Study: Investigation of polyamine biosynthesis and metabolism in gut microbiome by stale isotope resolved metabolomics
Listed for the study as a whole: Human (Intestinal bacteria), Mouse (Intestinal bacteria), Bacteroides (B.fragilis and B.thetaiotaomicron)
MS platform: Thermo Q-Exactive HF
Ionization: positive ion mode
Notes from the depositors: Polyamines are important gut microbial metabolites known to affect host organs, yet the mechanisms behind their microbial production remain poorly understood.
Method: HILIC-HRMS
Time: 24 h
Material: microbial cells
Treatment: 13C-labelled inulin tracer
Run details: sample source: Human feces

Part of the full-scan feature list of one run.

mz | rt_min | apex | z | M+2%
103.1250 | 9.27 | 3.4e5 | - | -
246.2084 | 9.27 | 3.3e5 | - | -
173.0920 | 9.27 | 2.8e5 | - | -
159.1038 | 9.27 | 2.8e5 | - | -
175.1076 | 9.27 | 2.3e6 | - | -
353.0866 | 9.27 | 6.7e5 | - | -
355.0934 | 9.27 | 5.4e5 | 1 | -
128.0723 | 9.27 | 3.4e5 | - | -
334.5681 | 9.27 | 2.9e5 | - | -
296.1160 | 9.27 | 2.6e5 | - | -
130.0447 | 9.27 | 2.5e5 | - | -
657.2719 | 9.27 | 2.3e5 | 1 | -
118.0820 | 9.27 | 2.2e5 | - | -
134.0632 | 9.28 | 2.0e6 | - | -
190.1184 | 9.28 | 1.9e6 | - | -
348.0699 | 9.28 | 1.8e6 | 1 | 8
372.2236 | 9.28 | 5.6e5 | 1 | -
354.0900 | 9.28 | 3.8e5 | - | -
132.0541 | 9.28 | 2.6e5 | - | -
80.0501 | 9.29 | 2.7e6 | - | -
131.0532 | 9.32 | 2.5e6 | - | -
102.0553 | 9.32 | 2.4e6 | - | -
116.1435 | 9.32 | 1.9e6 | - | -
133.0607 | 9.32 | 1.9e6 | - | -
148.0540 | 9.32 | 1.0e6 | - | -
259.1478 | 9.32 | 7.2e5 | - | -
176.1109 | 9.32 | 5.9e5 | - | -
160.1079 | 9.32 | 3.6e5 | - | -
148.0733 | 9.32 | 3.2e5 | - | -
334.5680 | 9.32 | 3.1e5 | - | -
178.1176 | 9.32 | 2.9e5 | - | -
118.0821 | 9.32 | 2.8e5 | - | -
130.0447 | 9.32 | 2.6e5 | - | -
388.1271 | 9.32 | 2.5e5 | - | -
130.0556 | 9.32 | 2.4e5 | - | -
372.1010 | 9.32 | 2.2e5 | - | -
149.0446 | 9.32 | 2.1e5 | - | -
84.0449 | 9.33 | 2.4e6 | - | -
84.0449 | 9.36 | 2.4e6 | 1 | -
90.0554 | 9.36 | 2.2e6 | - | -
